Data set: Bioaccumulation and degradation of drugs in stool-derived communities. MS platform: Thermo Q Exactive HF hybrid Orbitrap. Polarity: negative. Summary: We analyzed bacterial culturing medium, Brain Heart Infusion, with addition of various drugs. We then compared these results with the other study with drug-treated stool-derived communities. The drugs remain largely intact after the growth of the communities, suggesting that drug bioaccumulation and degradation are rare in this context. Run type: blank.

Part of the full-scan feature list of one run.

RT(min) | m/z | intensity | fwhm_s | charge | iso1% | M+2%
0.41 | 299.150 | 5.5e5 | 2 | - | - | -
0.41 | 343.176 | 5.5e5 | 2 | - | - | -
0.41 | 329.233 | 5.3e5 | 2 | - | - | -
0.41 | 309.171 | 5.2e5 | 2 | - | - | -
0.41 | 369.301 | 5.0e5 | 2 | - | - | -
0.41 | 83.049 | 4.8e5 | 1 | - | - | -
0.41 | 87.008 | 4.7e5 | 5 | - | - | -
0.41 | 283.155 | 4.6e5 | 2 | - | - | -
0.41 | 403.198 | 4.4e5 | 2 | - | - | -
0.41 | 419.193 | 4.1e5 | 3 | - | - | -
0.41 | 285.171 | 4.0e5 | 2 | - | - | -
0.41 | 373.187 | 3.9e5 | 2 | - | - | -
0.41 | 271.155 | 3.8e5 | 2 | - | - | -
0.41 | 169.050 | 3.8e5 | 2 | - | - | -
0.41 | 215.165 | 3.8e5 | 1 | - | - | -
0.41 | 211.134 | 3.7e5 | 2 | - | - | -
0.41 | 389.182 | 3.6e5 | 3 | - | - | -
0.41 | 313.202 | 3.5e5 | 3 | - | - | -
0.41 | 357.192 | 3.3e5 | 2 | - | - | -
0.41 | 269.103 | 3.3e5 | 2 | - | - | -
0.41 | 297.134 | 3.1e5 | 2 | - | - | -
0.41 | 343.213 | 3.1e5 | 2 | - | - | -
0.41 | 357.156 | 3.0e5 | 2 | - | - | -
0.41 | 225.077 | 3.0e5 | 2 | - | - | -
0.41 | 253.108 | 3.0e5 | 2 | - | - | -
0.41 | 341.161 | 2.9e5 | 2 | - | - | -
0.41 | 385.260 | 2.8e5 | 2 | - | - | -
0.41 | 343.140 | 2.8e5 | 2 | - | - | -
0.41 | 341.197 | 2.7e5 | 2 | - | - | -
0.42 | 112.985 | 2.1e7 | 3 | 1 | 3 | -
0.42 | 215.092 | 1.9e6 | 2 | 1 | 8 | -
0.42 | 199.097 | 1.7e6 | 2 | - | - | -
0.42 | 257.103 | 1.6e6 | 2 | 1 | 11 | -
0.42 | 273.135 | 1.4e6 | 2 | 1 | 15 | -
0.42 | 459.280 | 1.3e6 | 2 | 1 | 27 | -
0.42 | 259.119 | 1.3e6 | 2 | 1 | 11 | -
0.42 | 243.124 | 1.1e6 | 2 | - | - | -
0.42 | 317.124 | 1.1e6 | 2 | 1 | 13 | -
0.42 | 289.129 | 1.0e6 | 2 | - | - | -
0.42 | 257.140 | 9.5e5 | 2 | - | - | -
0.42 | 171.102 | 9.1e5 | 2 | - | - | -
0.42 | 241.108 | 8.7e5 | 2 | - | - | -
0.42 | 99.044 | 8.3e5 | 2 | - | - | -
0.42 | 285.207 | 8.3e5 | 2 | - | - | -
0.42 | 255.088 | 8.0e5 | 2 | - | - | -
0.42 | 361.151 | 8.0e5 | 2 | - | - | -
0.42 | 271.119 | 7.9e5 | 2 | - | - | -
0.42 | 299.187 | 7.6e5 | 2 | - | - | -
0.42 | 227.129 | 7.3e5 | 2 | - | - | -
0.42 | 227.092 | 7.2e5 | 2 | - | - | -
0.42 | 185.081 | 7.1e5 | 6 | - | - | -
0.42 | 229.144 | 6.9e5 | 2 | - | - | -
0.42 | 271.192 | 6.9e5 | 2 | - | - | -
0.42 | 331.140 | 6.4e5 | 2 | - | - | -
0.42 | 303.109 | 6.2e5 | 2 | - | - | -
0.42 | 277.184 | 6.2e5 | 2 | - | - | -
0.42 | 315.145 | 6.1e5 | 2 | - | - | -
0.42 | 213.113 | 6.0e5 | 2 | - | - | -
0.42 | 335.135 | 5.7e5 | 1 | - | - | -
0.42 | 155.071 | 5.6e5 | 2 | - | - | -
0.42 | 209.004 | 5.5e5 | 2 | - | - | -
0.42 | 367.231 | 5.4e5 | 2 | - | - | -
0.42 | 223.020 | 5.4e5 | 2 | - | - | -
0.42 | 241.010 | 5.3e5 | 3 | - | - | -
0.42 | 197.082 | 5.2e5 | 2 | - | - | -
0.42 | 347.135 | 5.1e5 | 2 | - | - | -
0.42 | 301.129 | 5.0e5 | 3 | - | - | -
0.42 | 173.093 | 5.0e5 | 2 | - | - | -
0.42 | 303.145 | 4.9e5 | 2 | - | - | -
0.42 | 285.135 | 4.8e5 | 2 | - | - | -
0.42 | 305.124 | 4.7e5 | 2 | - | - | -
0.42 | 345.156 | 4.6e5 | 3 | - | - | -
0.42 | 375.166 | 4.5e5 | 3 | - | - | -
0.42 | 329.161 | 4.5e5 | 2 | - | - | -
0.42 | 259.155 | 4.4e5 | 2 | - | - | -
0.42 | 191.013 | 4.2e5 | 2 | - | - | -
0.42 | 255.124 | 4.0e5 | 2 | - | - | -
0.42 | 287.114 | 4.0e5 | 3 | - | - | -
0.42 | 257.176 | 3.9e5 | 2 | - | - | -
0.42 | 275.114 | 3.8e5 | 2 | - | - | -
0.42 | 261.098 | 3.6e5 | 1 | - | - | -
0.42 | 255.026 | 3.5e5 | 3 | - | - | -
0.42 | 333.156 | 3.4e5 | 2 | - | - | -
0.42 | 187.133 | 3.4e5 | 1 | - | - | -
0.42 | 269.140 | 3.4e5 | 2 | - | - | -
0.42 | 347.171 | 3.3e5 | 2 | - | - | -
0.42 | 245.139 | 3.3e5 | 2 | - | - | -
0.42 | 287.150 | 3.3e5 | 2 | - | - | -
0.42 | 273.017 | 3.3e5 | 5 | - | - | -
0.42 | 301.166 | 3.3e5 | 2 | - | - | -
0.42 | 173.118 | 3.3e5 | 1 | - | - | -
0.42 | 363.167 | 3.3e5 | 2 | - | - | -
0.42 | 153.091 | 3.2e5 | 2 | - | - | -
0.42 | 305.216 | 3.2e5 | 3 | - | - | -
0.42 | 211.097 | 3.2e5 | 2 | - | - | -
0.42 | 205.029 | 3.2e5 | 2 | - | - | -
0.42 | 391.198 | 3.2e5 | 3 | - | - | -
0.42 | 313.130 | 3.2e5 | 2 | - | - | -
0.42 | 313.166 | 3.1e5 | 2 | - | - | -
0.42 | 373.151 | 3.0e5 | 3 | - | - | -
0.42 | 331.177 | 2.9e5 | 3 | - | - | -
0.42 | 299.223 | 2.8e5 | 2 | - | - | -
0.42 | 139.076 | 2.8e5 | 2 | - | - | -
0.42 | 357.228 | 2.7e5 | 2 | - | - | -
0.42 | 375.203 | 2.7e5 | 3 | - | - | -
0.42 | 315.182 | 2.6e5 | 3 | - | - | -
0.43 | 91.003 | 3.5e6 | 22 | - | - | -
0.43 | 68.995 | 3.0e6 | 2 | - | - | -
0.43 | 128.035 | 1.8e6 | 7 | - | - | -
0.43 | 126.904 | 1.5e6 | 2 | - | - | -
0.43 | 144.991 | 1.0e6 | 2 | - | - | -
0.43 | 243.160 | 1.0e6 | 2 | - | - | -
0.43 | 235.926 | 8.3e5 | 2 | - | - | -
0.43 | 317.161 | 7.3e5 | 2 | - | - | -
0.43 | 176.997 | 6.4e5 | 2 | - | - | -
0.43 | 135.970 | 6.1e5 | 9 | - | - | -
0.43 | 249.153 | 5.7e5 | 2 | - | - | -
0.43 | 127.000 | 5.3e5 | 3 | - | - | -
0.43 | 243.087 | 4.7e5 | 3 | - | - | -
0.43 | 291.200 | 4.6e5 | 2 | - | - | -
0.43 | 159.007 | 4.4e5 | 2 | - | - | -
0.43 | 305.161 | 4.1e5 | 2 | - | - | -
0.43 | 92.995 | 3.9e5 | 2 | - | - | -
0.43 | 128.996 | 3.7e5 | 3 | - | - | -
0.43 | 247.082 | 3.4e5 | 2 | - | - | -
0.43 | 333.120 | 3.1e5 | 3 | - | - | -
0.43 | 311.169 | 2.7e5 | 4 | - | - | -
0.43 | 363.203 | 2.7e5 | 2 | - | - | -
0.44 | 336.859 | 3.4e5 | 3 | - | - | -
0.45 | 128.035 | 1.8e6 | 2 | - | - | -
0.45 | 130.943 | 4.3e5 | 3 | - | - | -
0.46 | 94.994 | 9.2e5 | 5 | - | - | -
0.46 | 187.861 | 5.8e5 | 3 | - | - | -
0.46 | 257.819 | 3.2e5 | 3 | - | - | -
0.46 | 255.822 | 3.0e5 | 3 | - | - | -
0.47 | 193.090 | 2.8e6 | 3 | 1 | 7 | 5
0.47 | 61.987 | 2.3e6 | 3 | - | - | -
0.47 | 189.858 | 3.3e5 | 3 | - | - | -
0.47 | 214.880 | 3.0e5 | 2 | - | - | -
0.47 | 274.986 | 2.7e5 | 3 | - | - | -
0.47 | 129.055 | 2.2e6 | 3 | 1 | 7 | -
0.47 | 116.928 | 1.0e6 | 4 | - | - | -
0.47 | 421.187 | 4.0e5 | 3 | 1 | 29 | -
0.47 | 141.055 | 3.4e5 | 3 | - | - | -
0.47 | 263.114 | 3.2e5 | 8 | - | - | -
0.47 | 240.911 | 3.2e5 | 4 | - | - | -
0.47 | 140.985 | 3.1e5 | 4 | - | - | -
0.48 | 201.076 | 3.3e6 | 2 | 1 | 11 | -
0.48 | 127.076 | 2.7e6 | 2 | 1 | 7 | -
0.48 | 171.066 | 1.9e6 | 3 | 1 | 9 | -
0.48 | 183.066 | 3.5e5 | 3 | - | - | -
0.49 | 145.086 | 1.7e6 | 2 | 1 | 7 | -
0.49 | 125.060 | 9.3e5 | 2 | - | - | -
0.49 | 169.050 | 9.1e5 | 2 | - | - | -
0.49 | 213.077 | 7.3e5 | 4 | - | - | -
0.49 | 212.075 | 6.5e5 | 6 | - | - | -
0.49 | 229.144 | 6.5e5 | 3 | 1 | 12 | -
0.49 | 153.055 | 3.2e5 | 2 | - | - | -
0.49 | 169.086 | 5.2e5 | 4 | 1 | 12 | -
0.49 | 115.039 | 4.6e5 | 3 | - | - | -
0.49 | 217.108 | 3.9e5 | 8 | 1 | 15 | -
0.50 | 229.108 | 1.1e6 | 3 | 1 | 13 | -
0.50 | 157.050 | 8.9e5 | 3 | - | - | -
0.51 | 215.129 | 5.3e5 | 3 | - | - | -
0.52 | 112.985 | 1.0e7 | 2 | - | - | -
0.52 | 127.039 | 1.2e6 | 3 | 1 | 8 | -
0.52 | 131.071 | 8.2e5 | 3 | - | - | -
0.52 | 203.092 | 4.8e5 | 4 | 1 | 11 | -
0.52 | 201.040 | 3.3e5 | 2 | - | - | -
0.52 | 137.024 | 3.0e5 | 4 | - | - | -
0.52 | 143.070 | 1.3e6 | 2 | - | - | -
0.53 | 215.092 | 2.7e6 | 3 | 1 | 10 | -
0.53 | 201.113 | 2.1e6 | 2 | 1 | 9 | -
0.53 | 151.039 | 4.7e5 | 2 | - | - | -
0.53 | 189.076 | 3.6e5 | 2 | - | - | -
0.53 | 273.098 | 3.3e5 | 5 | 1 | 15 | -
0.54 | 112.985 | 1.1e7 | 6 | - | - | -
0.54 | 143.071 | 7.9e6 | 2 | 1 | 7 | -
0.54 | 117.055 | 3.9e6 | 2 | 1 | 4 | -
0.54 | 101.024 | 3.1e6 | 3 | 1 | 4 | -
0.54 | 128.035 | 1.7e6 | 5 | - | - | -
0.54 | 187.097 | 1.2e6 | 2 | 1 | 12 | -
0.54 | 347.135 | 3.5e5 | 2 | - | - | -
0.54 | 129.018 | 3.5e5 | 2 | - | - | -
0.54 | 319.140 | 2.9e5 | 2 | - | - | -
0.54 | 273.171 | 2.8e5 | 2 | - | - | -
0.54 | 159.066 | 1.0e7 | 2 | 1 | 7 | 1
0.54 | 97.065 | 8.6e6 | 2 | 1 | 6 | -
0.54 | 187.061 | 1.3e6 | 4 | 1 | 8 | -
0.54 | 215.001 | 4.7e5 | 3 | - | - | -
0.54 | 185.062 | 2.8e5 | 3 | - | - | -
0.54 | 258.991 | 2.6e5 | 3 | - | - | -
0.55 | 115.003 | 8.7e5 | 2 | - | - | -
0.56 | 173.081 | 2.0e6 | 2 | 1 | 9 | -
0.56 | 129.018 | 1.7e6 | 2 | 1 | 5 | -
0.57 | 421.187 | 3.8e5 | 3 | - | - | -
0.57 | 249.153 | 2.8e5 | 5 | - | - | -
0.58 | 130.087 | 1.7e6 | 4 | - | - | -
0.58 | 116.071 | 7.0e5 | 6 | - | - | -
0.58 | 231.087 | 3.0e5 | 3 | - | - | -
0.60 | 255.129 | 2.0e6 | 5 | 1 | 11 | 5
0.60 | 103.039 | 1.0e6 | 3 | 1 | 5 | -
0.62 | 245.103 | 1.3e6 | 5 | 1 | 13 | -
0.62 | 203.056 | 3.8e5 | 4 | - | - | -
0.62 | 99.044 | 2.9e5 | 4 | - | - | -
0.62 | 331.177 | 2.8e5 | 8 | 1 | 24 | -
0.63 | 61.987 | 1.2e6 | 3 | - | - | -
0.67 | 240.911 | 3.4e5 | 11 | - | - | -
0.67 | 61.987 | 2.0e6 | 3 | - | - | -
0.67 | 145.050 | 1.5e6 | 3 | 1 | 7 | -
0.68 | 189.858 | 6.3e5 | 7 | - | - | -
0.69 | 214.880 | 8.1e5 | 5 | - | - | -
0.70 | 112.985 | 8.8e6 | 4 | - | - | -
0.70 | 157.050 | 1.2e6 | 5 | 1 | 8 | -
0.70 | 187.861 | 9.4e5 | 7 | - | - | -
0.70 | 207.918 | 3.6e5 | 7 | - | - | -
0.71 | 146.938 | 2.1e6 | 9 | - | - | -
0.71 | 61.987 | 1.7e6 | 3 | - | - | -
0.72 | 89.024 | 7.0e5 | 3 | - | - | -
0.72 | 189.076 | 2.8e5 | 3 | - | - | -
0.73 | 193.090 | 2.8e6 | 8 | - | - | -
0.75 | 112.985 | 1.1e7 | 3 | - | - | -
0.75 | 91.003 | 3.7e6 | 3 | - | - | -
0.76 | 131.034 | 4.8e6 | 1 | 1 | 10 | -
0.77 | 112.985 | 1.1e7 | 4 | - | - | -
0.77 | 94.994 | 9.1e5 | 3 | - | - | -
0.77 | 87.044 | 4.4e5 | 3 | - | - | -
0.77 | 176.997 | 2.9e5 | 69 | - | - | -
0.78 | 308.955 | 3.9e5 | 7 | - | - | -
0.78 | 343.924 | 3.5e5 | 6 | - | - | -
0.79 | 139.092 | 3.0e6 | 3 | 1 | 11 | -
0.79 | 128.034 | 1.7e6 | 5 | - | - | -
0.79 | 61.987 | 1.6e6 | 2 | - | - | -
0.79 | 297.075 | 6.5e5 | 6 | 1 | 11 | -
0.79 | 231.087 | 5.1e5 | 6 | - | - | -
0.79 | 118.050 | 4.1e5 | 92 | - | - | -
0.79 | 370.016 | 3.5e5 | 5 | 1 | 38 | -
0.79 | 209.004 | 2.6e5 | 24 | - | - | -
0.80 | 183.082 | 1.3e8 | 5 | 1 | 10 | -
0.80 | 367.172 | 1.1e7 | 3 | 1 | 19 | 3
0.80 | 182.076 | 2.8e6 | 5 | - | - | -
0.80 | 130.087 | 1.8e6 | 11 | - | - | -
0.80 | 467.097 | 1.3e6 | 5 | 1 | 28 | 6
0.80 | 389.154 | 1.2e6 | 5 | 1 | 22 | -
0.80 | 219.059 | 6.9e5 | 5 | 1 | 16 | 33
0.80 | 87.008 | 6.2e5 | 7 | - | - | -
0.80 | 127.039 | 5.4e5 | 8 | - | - | -
0.80 | 191.019 | 5.3e5 | 75 | - | - | -
0.80 | 324.010 | 4.8e5 | 6 | 1 | 24 | -
0.80 | 457.068 | 4.0e5 | 5 | 1 | 20 | -
0.80 | 184.079 | 3.4e5 | 5 | - | - | -
0.80 | 184.078 | 2.6e5 | 4 | - | - | -
0.81 | 91.003 | 3.7e6 | 4 | - | - | -
0.81 | 283.007 | 7.1e5 | 8 | - | - | -
0.81 | 605.182 | 6.6e5 | 4 | 1 | 36 | 13
0.81 | 366.166 | 5.4e5 | 4 | - | - | -
0.81 | 246.078 | 3.2e5 | 4 | - | - | -
0.81 | 145.050 | 2.8e6 | 6 | 1 | 8 | -
0.81 | 345.921 | 3.2e5 | 6 | - | - | -
0.81 | 217.108 | 2.9e5 | 3 | - | - | -
0.82 | 173.045 | 2.2e6 | 9 | 1 | 9 | -
0.82 | 227.089 | 1.3e6 | 4 | 1 | 10 | -
0.82 | 116.071 | 8.7e5 | 10 | 1 | 6 | -
0.82 | 251.070 | 5.9e5 | 8 | 1 | 13 | -
0.83 | 128.034 | 1.7e6 | 5 | - | - | -
0.83 | 329.013 | 1.6e6 | 8 | 1 | 14 | -
0.83 | 61.987 | 1.5e6 | 3 | - | - | -
0.83 | 226.093 | 3.4e5 | 5 | - | - | -
0.83 | 323.077 | 3.0e5 | 5 | - | - | -
0.83 | 135.010 | 2.7e5 | 2 | - | - | -
0.85 | 61.987 | 1.3e6 | 2 | - | - | -
0.85 | 105.016 | 4.7e5 | 2 | - | - | -
0.86 | 167.034 | 5.1e5 | 5 | 1 | 10 | -
0.86 | 135.010 | 4.9e5 | 2 | - | - | -
0.86 | 89.004 | 4.3e5 | 8 | - | - | -
0.86 | 104.020 | 2.7e5 | 6 | - | - | -
0.87 | 123.044 | 3.7e5 | 4 | - | - | -
0.87 | 205.014 | 3.5e5 | 6 | - | - | -
0.88 | 204.017 | 2.7e5 | 5 | - | - | -
0.88 | 116.071 | 7.1e5 | 11 | - | - | -
0.90 | 112.985 | 8.3e6 | 2 | - | - | -
0.91 | 130.087 | 1.6e6 | 2 | - | - | -
0.92 | 146.938 | 2.0e6 | 2 | - | - | -
0.93 | 91.003 | 3.4e6 | 2 | - | - | -
0.93 | 128.035 | 1.5e6 | 5 | - | - | -
0.95 | 130.087 | 1.6e6 | 1 | - | - | -
0.95 | 146.938 | 1.9e6 | 3 | - | - | -
0.99 | 117.018 | 2.3e6 | 2 | 1 | 5 | -
0.99 | 143.034 | 4.4e5 | 10 | - | - | -
1.01 | 146.938 | 1.7e6 | 2 | - | - | -
1.02 | 91.003 | 3.2e6 | 2 | - | - | -
1.02 | 130.087 | 1.5e6 | 1 | - | - | -
1.02 | 128.035 | 1.5e6 | 3 | - | - | -
1.03 | 146.938 | 1.8e6 | 4 | - | - | -
1.04 | 130.087 | 1.5e6 | 3 | - | - | -
1.04 | 128.035 | 1.4e6 | 1 | - | - | -
1.06 | 116.071 | 6.4e5 | 4 | - | - | -
1.08 | 112.985 | 8.3e6 | 6 | - | - | -
1.08 | 128.035 | 1.4e6 | 3 | - | - | -
1.08 | 130.087 | 1.4e6 | 1 | - | - | -
1.08 | 91.003 | 3.3e6 | 3 | - | - | -
1.11 | 91.003 | 3.0e6 | 2 | - | - | -
1.12 | 112.985 | 8.1e6 | 2 | - | - | -
1.12 | 146.938 | 1.6e6 | 2 | - | - | -
1.12 | 130.087 | 1.5e6 | 3 | - | - | -
1.12 | 61.987 | 8.9e5 | 3 | - | - | -
1.13 | 146.938 | 1.6e6 | 1 | - | - | -
1.14 | 103.003 | 5.7e5 | 2 | - | - | -
1.15 | 112.985 | 8.5e6 | 3 | - | - | -
1.15 | 128.035 | 1.5e6 | 6 | - | - | -
1.15 | 130.087 | 1.4e6 | 4 | - | - | -
1.16 | 146.938 | 1.5e6 | 2 | - | - | -
1.18 | 146.938 | 1.5e6 | 2 | - | - | -
1.19 | 112.985 | 7.4e6 | 1 | - | - | -
1.19 | 103.003 | 9.4e5 | 3 | - | - | -
1.21 | 128.034 | 1.2e6 | 2 | - | - | -
1.22 | 130.087 | 1.4e6 | 1 | - | - | -
1.22 | 140.985 | 2.9e5 | 28 | - | - | -
1.23 | 116.071 | 6.3e5 | 15 | - | - | -
1.24 | 91.003 | 3.2e6 | 5 | - | - | -
1.24 | 128.034 | 1.4e6 | 1 | - | - | -
1.26 | 112.985 | 7.7e6 | 1 | - | - | -
1.26 | 128.034 | 1.3e6 | 1 | - | - | -
1.27 | 100.933 | 9.5e5 | 6 | - | - | -
1.27 | 61.987 | 8.8e5 | 3 | - | - | -
1.28 | 91.003 | 2.9e6 | 4 | - | - | -
1.29 | 112.985 | 7.8e6 | 3 | - | - | -
1.33 | 130.087 | 1.5e6 | 3 | - | - | -
1.33 | 128.035 | 1.3e6 | 2 | - | - | -
1.33 | 61.987 | 8.9e5 | 4 | - | - | -
1.35 | 112.985 | 8.1e6 | 3 | - | - | -
1.35 | 91.003 | 3.1e6 | 2 | - | - | -
1.35 | 116.928 | 7.4e5 | 43 | - | - | -
1.38 | 112.985 | 7.8e6 | 2 | - | - | -
1.38 | 91.003 | 3.1e6 | 2 | - | - | -
1.38 | 128.035 | 1.2e6 | 2 | - | - | -
1.39 | 146.938 | 1.5e6 | 5 | - | - | -
1.39 | 128.035 | 1.3e6 | 1 | - | - | -
1.41 | 140.985 | 3.1e5 | 18 | - | - | -
1.41 | 130.087 | 1.4e6 | 1 | - | - | -
1.41 | 61.987 | 8.2e5 | 2 | - | - | -
1.42 | 100.933 | 9.4e5 | 11 | - | - | -
1.42 | 144.923 | 6.4e5 | 40 | - | - | -
1.43 | 112.985 | 8.0e6 | 3 | - | - | -
1.43 | 91.003 | 3.1e6 | 3 | - | - | -
1.43 | 130.087 | 1.3e6 | 1 | - | - | -
1.43 | 115.920 | 1.1e6 | 39 | - | - | -
1.43 | 116.071 | 5.7e5 | 9 | - | - | -
1.46 | 91.003 | 2.9e6 | 1 | - | - | -
1.47 | 112.985 | 8.9e6 | 1 | - | - | -
1.47 | 130.087 | 1.2e6 | 1 | - | - | -
1.50 | 91.003 | 3.2e6 | 3 | - | - | -
1.51 | 112.985 | 1.2e7 | 3 | - | - | -
1.51 | 146.938 | 1.5e6 | 4 | - | - | -
1.51 | 128.035 | 1.4e6 | 10 | - | - | -
1.54 | 113.988 | 2.9e5 | 75 | - | - | -
1.55 | 91.003 | 3.1e6 | 3 | - | - | -
1.55 | 146.938 | 1.6e6 | 2 | - | - | -
1.55 | 291.200 | 3.1e5 | 7 | 1 | 18 | -
1.57 | 277.184 | 3.8e5 | 8 | - | - | -
1.57 | 91.003 | 3.0e6 | 2 | - | - | -
1.57 | 130.087 | 1.3e6 | 2 | - | - | -
1.57 | 68.995 | 1.2e6 | 97 | - | - | -
1.58 | 128.035 | 1.3e6 | 2 | - | - | -
1.58 | 61.987 | 9.0e5 | 8 | - | - | -
1.59 | 146.938 | 1.8e6 | 2 | - | - | -
1.59 | 112.962 | 2.6e5 | 9 | - | - | -
1.61 | 94.994 | 5.7e5 | 43 | - | - | -
1.62 | 146.938 | 2.0e6 | 2 | - | - | -
1.63 | 91.003 | 3.3e6 | 4 | - | - | -
1.64 | 130.087 | 1.3e6 | 4 | - | - | -
1.66 | 146.938 | 2.2e6 | 2 | - | - | -
1.66 | 128.035 | 1.3e6 | 4 | - | - | -
1.66 | 130.087 | 1.3e6 | 1 | - | - | -
1.67 | 61.987 | 1.1e6 | 6 | - | - | -
1.67 | 116.071 | 6.0e5 | 10 | - | - | -
1.68 | 94.994 | 7.2e5 | 4 | - | - | -
1.68 | 91.003 | 3.3e6 | 3 | - | - | -
1.68 | 146.938 | 2.3e6 | 4 | - | - | -
1.68 | 128.035 | 1.6e6 | 1 | - | - | -
1.68 | 61.987 | 1.1e6 | 2 | - | - | -
1.69 | 130.087 | 1.4e6 | 4 | - | - | -
1.70 | 112.985 | 1.2e7 | 3 | - | - | -
1.70 | 61.987 | 1.2e6 | 3 | - | - | -
1.70 | 94.994 | 7.5e5 | 2 | - | - | -
1.71 | 94.994 | 6.8e5 | 1 | - | - | -
1.73 | 128.035 | 1.5e6 | 3 | - | - | -
1.75 | 61.987 | 1.1e6 | 4 | - | - | -
1.75 | 112.985 | 1.0e7 | 4 | - | - | -
1.75 | 91.003 | 3.3e6 | 4 | - | - | -
1.75 | 128.035 | 1.8e6 | 2 | - | - | -
1.75 | 94.994 | 7.7e5 | 2 | 1 | 3 | -
1.75 | 240.911 | 6.2e5 | 39 | - | - | -
1.76 | 130.087 | 1.5e6 | 3 | - | - | -
1.77 | 146.938 | 2.2e6 | 3 | - | - | -
1.77 | 140.985 | 2.6e5 | 4 | - | - | -
1.77 | 173.045 | 1.2e6 | 9 | - | - | -
1.77 | 94.994 | 7.6e5 | 2 | - | - | -
1.77 | 258.916 | 3.5e5 | 80 | - | - | -
1.78 | 386.841 | 4.9e5 | 33 | - | - | -
